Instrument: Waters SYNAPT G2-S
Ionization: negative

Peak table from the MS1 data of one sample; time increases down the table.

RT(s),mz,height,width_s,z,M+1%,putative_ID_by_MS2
301,399.130,1.6e3,16,-,-,
306,425.181,1.6e4,13,-,-,
306,493.168,3.0e3,21,-,-,
306,185.118,2.2e3,21,-,-,
306,219.063,1.6e3,21,-,-,
306,411.128,1.3e3,36,-,-,
309,477.102,3.1e5,12,1,21,C22H21O12-
309,499.084,7.4e4,12,1,22,
309,345.155,7.3e4,13,1,15,
309,243.124,1.9e4,16,1,12,
309,567.071,1.1e4,20,1,30,
309,265.105,9.7e3,20,-,-,
309,413.142,8.1e3,13,1,25,
309,199.134,7.8e3,12,-,-,
309,455.154,6.2e3,16,-,-,
309,301.071,6.0e3,20,-,-,
309,635.058,4.9e3,20,1,26,
309,361.149,2.7e3,16,-,-,
309,515.058,2.4e3,20,-,-,
309,577.024,1.9e3,25,-,-,
309,333.092,1.6e3,20,-,-,
314,347.170,2.9e3,15,-,-,
314,199.097,1.8e3,35,-,-,
314,130.966,1.7e3,96,-,-,
314,263.129,1.7e3,23,-,-,
318,385.186,2.1e3,36,-,-,
318,447.221,2.1e3,20,1,19,
321,174.956,4.5e3,101,-,-,
321,239.903,2.1e3,157,-,-,
321,248.960,1.6e3,61,-,-,
321,438.111,1.2e3,25,-,-,
326,405.175,3.3e3,16,-,-,
326,145.931,2.5e3,197,-,-,
326,273.170,1.7e3,28,1,14,
329,199.097,8.8e3,12,1,11,
329,355.103,8.1e3,28,-,-,
329,221.079,6.3e3,12,1,14,
329,383.171,2.9e3,20,-,-,
329,149.061,2.0e3,16,-,-,
329,367.012,1.6e3,12,-,-,
329,235.926,1.6e3,173,-,-,
329,121.030,1.4e3,21,-,-,
334,465.178,4.8e3,21,-,-,
334,185.118,1.6e3,48,-,-,
334,367.106,1.2e3,12,-,-,
337,439.160,3.1e5,13,1,19,C21H27O10-
337,461.142,6.9e4,13,1,21,
337,339.108,2.7e4,16,-,-,
337,529.129,1.0e4,33,-,-,
337,383.133,2.1e3,28,-,-,
342,243.033,4.1e4,12,-,-,
342,377.181,5.6e3,28,-,-,
342,155.108,2.4e3,23,-,-,
342,385.110,2.4e3,37,-,-,
342,401.144,2.3e3,25,1,25,
342,353.125,1.7e3,20,1,39,
342,469.171,1.3e3,20,-,-,
342,399.162,1.3e3,15,-,-,
346,400.142,2.9e3,15,-,-,
346,385.149,2.9e3,40,-,-,
349,347.170,3.4e4,15,-,-,
349,317.123,5.3e3,20,1,17,
349,383.170,5.2e3,15,1,28,
349,415.157,5.1e3,24,-,-,
354,243.123,2.1e3,25,-,-,
354,409.146,1.9e3,20,-,-,
357,199.097,3.0e4,25,-,-,
357,411.201,1.3e4,17,1,23,
357,387.165,7.4e3,20,1,18,
357,477.232,5.1e3,24,-,-,
357,443.174,5.0e3,35,-,-,
357,449.202,4.5e3,20,-,-,
357,385.185,3.9e3,17,-,-,
357,479.187,2.3e3,20,-,-,
357,259.155,1.6e3,28,-,-,
362,541.263,2.3e5,17,1,24,
362,469.209,5.7e4,17,1,20,
362,467.194,3.9e4,17,1,20,
362,445.206,2.6e4,17,1,25,
362,609.250,2.2e4,17,1,29,
362,495.221,1.4e4,17,-,-,
362,427.159,1.4e4,25,-,-,
362,183.102,9.0e3,21,-,-,
362,281.102,6.3e3,25,-,-,
362,537.196,3.6e3,17,-,-,
362,361.150,3.0e3,21,-,-,
362,443.191,2.5e3,25,1,28,
362,269.175,2.0e3,28,-,-,
362,535.180,1.9e3,28,-,-,
362,237.112,1.6e3,32,-,-,
362,563.245,1.3e3,28,-,-,
366,453.174,6.2e4,17,1,21,
366,503.190,5.2e4,17,-,-,
366,345.155,1.9e4,28,-,-,
366,475.157,1.4e4,33,-,-,
366,201.113,7.3e3,20,-,-,
366,475.215,2.8e3,20,-,-,
366,271.154,2.3e3,20,-,-,
366,548.305,1.9e3,37,-,-,
366,425.144,1.8e3,24,-,-,
371,167.108,7.5e4,15,-,-,
371,453.141,2.5e4,20,-,-,
371,383.152,1.8e4,12,-,-,
371,537.232,6.6e3,20,1,40,
371,431.191,5.9e3,37,1,25,
371,377.180,4.2e3,32,-,-,
371,387.200,3.8e3,12,-,-,
371,497.238,3.2e3,32,-,-,
371,455.153,3.1e3,42,-,-,
371,363.165,3.0e3,25,-,-,
371,223.096,2.7e3,24,-,-,
371,381.136,2.5e3,37,-,-,
371,246.074,2.4e3,24,2,26,
371,403.160,1.4e3,33,-,-,
371,409.185,1.4e3,49,-,-,
374,439.163,2.4e5,12,1,16,
374,462.175,4.0e4,24,1,25,
374,461.144,2.0e4,17,-,-,
374,483.189,1.4e4,17,1,21,
374,269.139,3.1e3,17,-,-,
374,447.222,3.1e3,17,-,-,
374,253.143,2.6e3,17,-,-,
374,471.219,2.3e3,53,1,24,
374,505.168,1.8e3,40,-,-,
374,577.224,1.5e3,33,-,-,
374,179.108,1.3e3,20,-,-,
374,293.149,1.2e3,20,-,-,
378,433.206,9.2e4,12,1,19,C20H33O10-
378,213.113,6.6e4,12,-,-,
378,525.268,2.5e4,12,-,-,
378,437.147,2.0e4,20,1,21,
378,235.095,1.7e4,15,-,-,
378,259.028,9.7e3,17,-,-,
378,385.168,9.5e3,20,1,19,
378,431.227,6.9e3,24,-,-,
378,425.180,6.3e3,20,-,-,
378,481.173,3.6e3,20,-,-,
378,162.023,1.8e3,57,-,-,
378,523.176,1.4e3,37,-,-,
382,539.248,2.6e5,20,1,24,
382,387.165,3.6e4,17,1,17,
382,523.253,5.5e3,17,-,-,
382,483.258,3.1e3,20,-,-,
382,521.162,2.6e3,20,-,-,
382,273.170,2.6e3,17,-,-,
382,299.186,2.3e3,17,-,-,
382,295.166,2.0e3,29,-,-,
382,367.105,2.0e3,13,-,-,
382,503.248,1.4e3,24,-,-,
382,405.176,1.2e3,29,-,-,
386,481.244,1.6e5,22,1,24,C25H37O9-
386,352.086,8.3e4,17,-,-,C16H18NO6S-
386,453.178,6.2e4,13,1,22,
386,341.124,5.1e4,17,1,17,
386,409.111,1.8e4,17,-,-,
386,165.092,1.7e4,17,-,-,
386,272.129,1.6e4,17,-,-,
386,549.231,1.3e4,22,-,-,
386,437.181,1.1e4,12,1,19,
386,464.300,9.5e3,24,1,31,
386,511.253,7.2e3,17,1,33,
386,193.035,5.5e3,17,-,-,
386,257.139,4.5e3,17,-,-,
386,526.245,2.9e3,17,-,-,
386,193.089,2.5e3,20,-,-,
386,169.124,2.4e3,17,-,-,
386,469.170,2.3e3,25,-,-,
386,233.080,2.2e3,17,-,-,
386,183.102,2.1e3,25,-,-,
386,359.170,1.8e3,25,-,-,
386,403.197,1.3e3,41,-,-,
391,343.139,8.1e4,17,1,16,
391,175.025,2.1e4,29,1,7,
391,411.126,1.9e4,17,1,18,
391,451.163,1.8e4,25,-,-,
391,113.024,1.6e4,25,1,6,
391,407.279,1.1e4,29,-,-,
391,709.267,3.3e3,32,-,-,
391,474.176,2.9e3,37,1,23,
391,391.196,2.9e3,49,-,-,
391,479.112,1.6e3,24,-,-,
391,417.174,1.2e3,41,-,-,
394,479.227,1.6e5,17,1,22,
394,327.144,1.3e5,13,-,-,
394,525.268,2.7e4,20,1,29,
394,389.180,2.5e4,17,1,19,
394,429.212,9.5e3,17,1,20,
394,220.097,5.1e3,13,-,-,
394,397.147,4.4e3,24,-,-,
394,411.163,3.3e3,17,-,-,
394,459.205,2.9e3,17,-,-,
394,463.116,2.8e3,37,-,-,
394,331.139,2.5e3,17,-,-,
394,376.212,1.8e3,24,-,-,
394,427.159,1.8e3,37,-,-,
394,497.198,1.6e3,29,-,-,
394,461.183,1.4e3,25,-,-,
394,473.237,1.3e3,32,-,-,
394,405.118,1.3e3,36,-,-,
399,467.192,7.4e4,25,1,23,
399,415.196,1.9e4,20,1,21,
399,215.129,6.9e3,12,-,-,
399,505.264,6.7e3,25,-,-,
399,507.222,6.1e3,20,1,30,
399,319.139,5.6e3,24,-,-,
399,429.175,5.1e3,12,-,-,
399,367.211,4.6e3,33,-,-,
399,300.127,3.9e3,12,-,-,
399,413.181,2.8e3,41,1,31,
399,181.123,2.8e3,15,-,-,
399,237.111,2.1e3,17,-,-,
399,643.369,1.9e3,24,-,-,
399,315.181,1.4e3,49,-,-,
399,295.118,1.3e3,24,-,-,
403,305.160,3.5e5,17,-,-,
403,329.160,5.4e4,25,1,16,
403,465.179,3.6e4,17,1,23,
403,521.202,2.8e4,25,-,-,
403,373.148,2.4e4,24,-,-,
403,441.175,8.9e3,17,-,-,
403,527.248,3.3e3,29,-,-,
403,487.253,2.7e3,29,-,-,
403,271.154,2.6e3,20,-,-,
403,441.137,2.2e3,29,-,-,
406,451.199,2.1e5,20,1,18,
406,435.222,1.7e4,29,-,-,
406,481.206,8.8e3,15,-,-,
406,225.113,8.7e3,37,-,-,
406,269.139,5.0e3,12,-,-,
406,457.205,3.6e3,33,1,27,
406,405.212,2.1e3,20,-,-,
406,497.237,2.0e3,20,-,-,
406,532.310,1.7e3,32,-,-,
406,583.312,1.7e3,20,-,-,
406,515.283,1.7e3,50,-,-,
406,461.219,1.5e3,12,-,-,
406,503.188,1.5e3,29,-,-,
411,449.184,1.7e5,17,1,19,
411,222.114,1.4e5,20,-,-,
411,565.300,2.0e4,29,1,33,
411,427.196,1.1e4,20,1,18,
411,227.129,9.2e3,17,-,-,
411,459.222,2.6e3,29,-,-,
411,625.356,2.1e3,17,-,-,
411,497.273,1.8e3,20,-,-,
411,497.202,1.7e3,37,1,30,
411,419.192,1.6e3,32,-,-,
415,399.162,6.0e4,24,-,-,
415,495.222,2.4e4,17,-,-,
415,567.315,1.6e4,17,1,33,
415,511.216,1.2e4,17,-,-,
415,446.290,1.1e4,20,-,-,
415,469.225,1.0e4,17,-,-,
415,280.622,3.4e3,42,2,31,
415,313.165,2.1e3,20,-,-,
415,467.264,1.7e3,20,-,-,
419,309.101,8.7e5,13,-,-,C12H21O7S-
419,265.111,6.5e4,17,-,-,
419,367.157,3.9e4,29,-,-,
419,511.289,3.5e4,13,1,27,
419,417.211,1.2e4,17,1,19,
419,624.336,1.0e4,45,-,-,
419,345.154,6.7e3,17,1,20,
419,463.232,6.6e3,20,1,26,
419,229.144,4.0e3,17,-,-,
419,509.200,3.8e3,29,-,-,
419,468.197,3.8e3,17,-,-,
419,287.611,2.6e3,20,2,23,
419,441.211,2.5e3,28,1,34,
419,439.195,1.9e3,61,-,-,
423,528.261,2.1e5,22,1,26,C26H42NO8S-
423,461.238,1.1e4,17,-,-,
423,551.246,7.5e3,22,-,-,
423,369.154,7.4e3,17,-,-,
423,627.372,5.1e3,17,1,38,
423,509.237,4.8e3,17,-,-,
423,279.124,4.6e3,33,-,-,
423,193.035,3.2e3,17,-,-,
423,483.220,2.5e3,20,-,-,
423,413.141,2.1e3,28,-,-,
423,353.232,2.0e3,20,-,-,
423,495.258,2.0e3,44,-,-,
423,443.227,1.8e3,33,-,-,
423,238.077,1.6e3,25,-,-,
428,465.248,1.9e5,15,1,24,
428,413.217,5.1e4,15,1,21,
428,175.025,2.4e4,15,-,-,
428,533.234,2.0e4,20,-,-,
428,455.227,1.7e4,15,-,-,
428,389.180,5.2e3,20,-,-,
428,421.225,3.2e3,37,1,26,
428,437.141,2.8e3,12,-,-,
428,241.144,1.6e3,32,-,-,
428,245.067,1.2e3,24,-,-,
431,509.273,8.6e3,20,-,-,
431,607.347,2.4e3,20,-,-,
435,471.240,1.6e5,15,1,23,
435,448.305,1.4e5,24,-,-,
435,369.173,1.1e5,12,1,18,C19H29O5S-
435,510.251,8.8e3,12,1,44,
435,517.297,4.7e3,15,-,-,
435,347.170,1.6e3,24,-,-,
435,463.254,1.4e3,20,-,-,
440,446.289,7.6e4,25,-,-,
440,515.281,3.9e3,25,-,-,
440,224.062,3.7e3,24,2,23,
440,611.377,3.2e3,33,-,-,
440,183.102,2.8e3,32,-,-,
440,183.138,2.3e3,17,-,-,
440,608.348,1.8e3,28,-,-,
440,499.290,1.5e3,17,-,-,
443,567.315,1.9e4,17,1,29,
443,489.268,5.4e3,17,1,28,
443,419.227,2.6e3,37,1,33,
443,255.160,2.3e3,17,-,-,
443,359.170,1.5e3,17,-,-,
448,395.206,2.4e4,13,1,20,
448,463.194,4.0e3,25,-,-,
448,243.159,2.8e3,23,-,-,
448,269.175,1.9e3,13,-,-,
448,265.144,1.4e3,17,-,-,
451,513.270,4.1e4,12,-,-,
451,423.168,3.1e4,23,-,-,
451,453.212,3.8e3,16,-,-,
451,227.128,1.6e3,20,-,-,
456,551.305,2.7e4,12,-,-,
456,253.145,2.8e3,12,-,-,
456,381.228,1.9e3,15,-,-,
459,397.223,5.0e3,20,1,19,
459,279.614,1.3e3,25,2,42,
463,325.184,9.3e3,36,1,25,C18H29O3S-
463,293.178,7.6e3,20,1,15,
468,315.254,2.6e3,13,-,-,
471,288.619,3.8e3,40,2,31,
491,455.246,5.3e3,16,-,-,
496,285.117,2.4e3,21,-,-,
496,451.200,2.4e3,28,-,-,
499,315.253,1.5e3,16,-,-,
524,265.147,2.7e3,105,-,-,
527,297.243,1.4e3,41,-,-,
544,264.161,1.6e3,12,-,-,
552,299.259,1.6e4,12,1,17,
552,339.199,7.4e3,48,1,26,
552,367.246,2.5e3,12,-,-,
555,311.201,2.3e3,23,-,-,
564,307.194,1.7e3,41,1,16,
568,194.906,2.0e3,165,-,-,
572,116.929,1.8e4,85,-,-,
572,337.205,2.3e3,37,1,17,
572,117.929,2.3e3,68,1,15,
572,206.898,1.5e3,52,-,-,
575,327.126,3.8e3,20,-,-,
575,271.228,3.1e3,20,-,-,
575,431.191,1.4e3,57,-,-,
580,274.885,2.0e3,73,1,26,
580,102.957,1.5e3,180,-,-,
597,342.872,1.4e3,68,-,-,
600,238.835,1.4e3,65,-,-,
604,100.934,6.3e3,169,-,-,
604,144.923,4.8e3,101,-,-,
604,200.859,1.6e3,73,-,-,
608,355.157,5.6e4,16,1,25,
612,265.147,2.5e4,28,1,12,
617,297.152,2.4e3,51,1,22,
617,333.135,1.4e3,25,-,-,
632,348.890,1.2e3,48,-,-,
636,568.827,1.3e3,84,-,-,
645,383.188,3.3e4,16,1,30,
696,381.229,1.2e3,33,-,-,
724,321.173,4.0e3,31,1,17,
760,279.162,1.4e3,28,-,-,
768,311.168,7.9e3,65,1,22,C17H27O3S-
768,309.173,3.4e3,28,1,16,
785,136.892,1.5e3,108,-,-,
788,134.895,3.6e3,149,-,-,
793,348.894,3.1e3,99,-,-,
793,500.842,1.9e3,152,-,-,
793,129.976,1.7e3,56,-,-,
797,248.960,3.3e4,24,-,-,
797,112.986,2.7e4,28,-,-,
797,180.973,1.1e4,25,1,4,
797,636.817,4.6e3,15,-,-,
797,788.764,4.0e3,15,1,26,
797,416.881,3.7e3,60,-,-,
797,568.829,3.6e3,20,1,14,
797,720.778,2.9e3,15,1,15,
797,652.791,2.1e3,15,-,-,
797,804.737,1.8e3,12,-,-,
797,306.918,1.8e3,24,-,-,
797,622.842,1.5e3,12,-,-,
797,706.803,1.5e3,12,-,-,
797,554.854,1.4e3,12,-,-,
797,736.750,1.4e3,20,-,-,
797,325.184,1.3e3,28,1,29,
805,102.933,2.6e3,24,-,-,
809,134.865,2.8e3,17,-,-,
809,421.225,2.2e3,12,-,-,
809,132.868,2.1e3,17,-,-,
809,194.905,2.0e3,43,-,-,
813,116.928,3.8e4,16,-,-,
